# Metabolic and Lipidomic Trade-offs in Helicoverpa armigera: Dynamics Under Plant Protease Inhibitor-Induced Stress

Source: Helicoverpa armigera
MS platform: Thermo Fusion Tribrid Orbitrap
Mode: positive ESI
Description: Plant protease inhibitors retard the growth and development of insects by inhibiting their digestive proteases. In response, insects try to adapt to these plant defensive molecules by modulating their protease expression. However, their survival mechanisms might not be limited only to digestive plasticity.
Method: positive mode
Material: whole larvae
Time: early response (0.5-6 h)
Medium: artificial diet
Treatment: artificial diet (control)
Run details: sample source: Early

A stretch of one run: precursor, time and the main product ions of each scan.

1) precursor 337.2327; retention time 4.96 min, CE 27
BEGIN PEAKS
95.085 1
133.100 1
149.095 2
337.233 100
END PEAKS

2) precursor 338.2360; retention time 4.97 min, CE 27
BEGIN PEAKS
81.069 2
83.085 3
93.070 2
95.085 3
97.101 5
100.075 2
109.101 1
111.080 2
111.116 3
114.090 2
121.101 2
123.116 2
135.116 3
149.131 3
163.147 2
303.303 2
321.314 3
338.236 100
END PEAKS

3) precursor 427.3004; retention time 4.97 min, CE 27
BEGIN PEAKS
324.324 2
427.300 100
END PEAKS

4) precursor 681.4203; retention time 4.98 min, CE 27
BEGIN PEAKS
139.019 1
238.906 1
288.702 1
406.716 1
406.749 1
410.475 1
472.750 1
495.262 1
496.266 2
552.329 5
578.185 1
595.019 1
595.682 1
608.390 4
664.455 1
681.420 100
END PEAKS

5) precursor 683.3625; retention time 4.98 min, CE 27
BEGIN PEAKS
127.078 10
149.924 9
184.072 14
184.088 9
226.950 10
259.090 15
526.181 11
547.353 16
581.240 13
582.242 100
638.305 70
END PEAKS

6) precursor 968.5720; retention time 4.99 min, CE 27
BEGIN PEAKS
107.871 3
147.149 3
148.822 4
148.832 5
148.842 10
148.854 10
148.863 5
192.200 5
203.127 9
259.189 14
295.885 3
315.252 10
450.321 4
525.178 9
556.751 4
581.239 62
637.301 100
780.603 3
END PEAKS

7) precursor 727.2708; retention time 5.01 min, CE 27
BEGIN PEAKS
90.976 4
659.283 100
END PEAKS

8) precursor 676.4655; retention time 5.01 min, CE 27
BEGIN PEAKS
184.072 100
267.121 83
268.124 69
269.127 27
323.183 56
324.186 94
325.189 47
415.172 25
416.175 66
417.178 52
434.186 33
435.187 32
472.237 40
473.241 53
490.249 16
491.252 20
528.301 42
529.303 71
END PEAKS

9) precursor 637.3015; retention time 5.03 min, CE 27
BEGIN PEAKS
337.021 7
393.083 11
469.114 7
525.177 44
581.239 100
637.301 16
END PEAKS

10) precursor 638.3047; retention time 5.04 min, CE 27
BEGIN PEAKS
293.210 2
337.021 5
393.083 7
394.087 6
469.115 2
470.119 5
525.177 11
526.180 38
581.239 12
582.242 100
638.305 19
END PEAKS

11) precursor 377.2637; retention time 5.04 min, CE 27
BEGIN PEAKS
89.059 9
90.976 5
133.085 6
346.403 5
377.263 100
END PEAKS

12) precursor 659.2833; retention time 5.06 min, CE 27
BEGIN PEAKS
89.059 1
133.085 1
659.283 100
END PEAKS

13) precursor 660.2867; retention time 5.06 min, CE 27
BEGIN PEAKS
89.059 1
133.085 1
142.066 1
305.965 1
331.058 1
419.142 1
424.773 1
660.286 100
END PEAKS

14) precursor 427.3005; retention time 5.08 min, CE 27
BEGIN PEAKS
324.324 1
427.300 100
END PEAKS

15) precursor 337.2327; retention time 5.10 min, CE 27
BEGIN PEAKS
81.069 1
90.979 1
95.085 1
110.913 1
111.080 1
133.100 1
135.116 1
147.079 2
149.095 2
179.141 1
183.160 1
207.173 2
214.949 1
337.233 100
END PEAKS

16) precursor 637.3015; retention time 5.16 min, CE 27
BEGIN PEAKS
337.022 6
393.084 8
469.114 6
525.177 45
581.239 100
637.302 16
END PEAKS

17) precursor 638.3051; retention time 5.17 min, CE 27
BEGIN PEAKS
133.101 4
148.828 6
148.839 6
148.850 7
148.861 4
303.770 4
337.022 6
393.086 5
394.089 7
407.683 4
435.165 4
470.118 7
525.179 10
526.180 39
581.242 12
582.243 100
582.292 7
638.305 17
END PEAKS

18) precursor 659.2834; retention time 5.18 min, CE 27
BEGIN PEAKS
89.059 3
133.085 4
156.112 1
174.222 1
177.111 1
240.763 1
448.325 1
455.558 1
465.463 1
489.243 1
555.521 1
601.368 1
659.283 100
END PEAKS

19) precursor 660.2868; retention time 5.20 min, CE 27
BEGIN PEAKS
89.059 2
133.085 3
144.928 2
176.151 2
183.208 2
200.064 2
210.816 2
272.083 2
300.746 2
335.885 2
444.276 2
660.286 100
END PEAKS

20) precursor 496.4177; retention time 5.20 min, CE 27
BEGIN PEAKS
89.059 94
104.106 3
133.085 100
177.111 34
184.072 38
195.122 10
221.137 3
239.147 6
240.232 3
265.714 3
283.173 88
283.261 3
373.061 2
409.007 3
428.304 4
END PEAKS

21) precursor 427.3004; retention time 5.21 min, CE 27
BEGIN PEAKS
324.324 1
427.300 100
END PEAKS

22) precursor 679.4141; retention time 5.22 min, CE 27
BEGIN PEAKS
97.007 1
123.113 1
184.072 2
231.777 1
293.210 1
406.931 1
407.038 1
492.866 1
510.095 1
593.527 1
637.889 1
679.414 100
END PEAKS

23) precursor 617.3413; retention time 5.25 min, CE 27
BEGIN PEAKS
77.885 5
133.085 7
186.982 5
203.067 6
242.148 6
326.868 6
395.063 6
479.206 6
580.652 6
602.664 6
617.341 100
END PEAKS

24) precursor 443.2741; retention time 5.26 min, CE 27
BEGIN PEAKS
76.039 51
81.070 51
90.976 69
365.386 73
407.122 67
443.274 100
END PEAKS

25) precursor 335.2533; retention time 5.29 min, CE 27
BEGIN PEAKS
84.080 7
113.838 3
114.123 4
147.079 4
335.253 100
END PEAKS

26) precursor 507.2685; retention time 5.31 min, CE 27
BEGIN PEAKS
86.056 1
111.910 1
121.099 1
129.139 1
130.038 1
359.181 4
366.163 1
373.800 1
391.908 1
406.859 1
406.986 1
407.016 1
407.049 1
507.268 100
END PEAKS

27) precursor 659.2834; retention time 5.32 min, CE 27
BEGIN PEAKS
89.059 6
111.111 1
126.882 1
133.085 8
134.088 1
328.832 5
408.949 1
412.172 1
541.344 1
561.245 1
601.366 4
659.283 100
END PEAKS

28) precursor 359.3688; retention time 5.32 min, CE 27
BEGIN PEAKS
83.993 1
93.974 1
106.085 1
317.930 1
341.358 2
359.369 100
END PEAKS

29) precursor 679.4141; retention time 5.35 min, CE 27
BEGIN PEAKS
87.071 1
147.823 2
184.072 2
222.801 2
254.236 2
349.903 2
405.017 2
535.835 1
679.413 100
END PEAKS

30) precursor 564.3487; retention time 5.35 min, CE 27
BEGIN PEAKS
434.287 1
546.337 2
564.348 100
END PEAKS
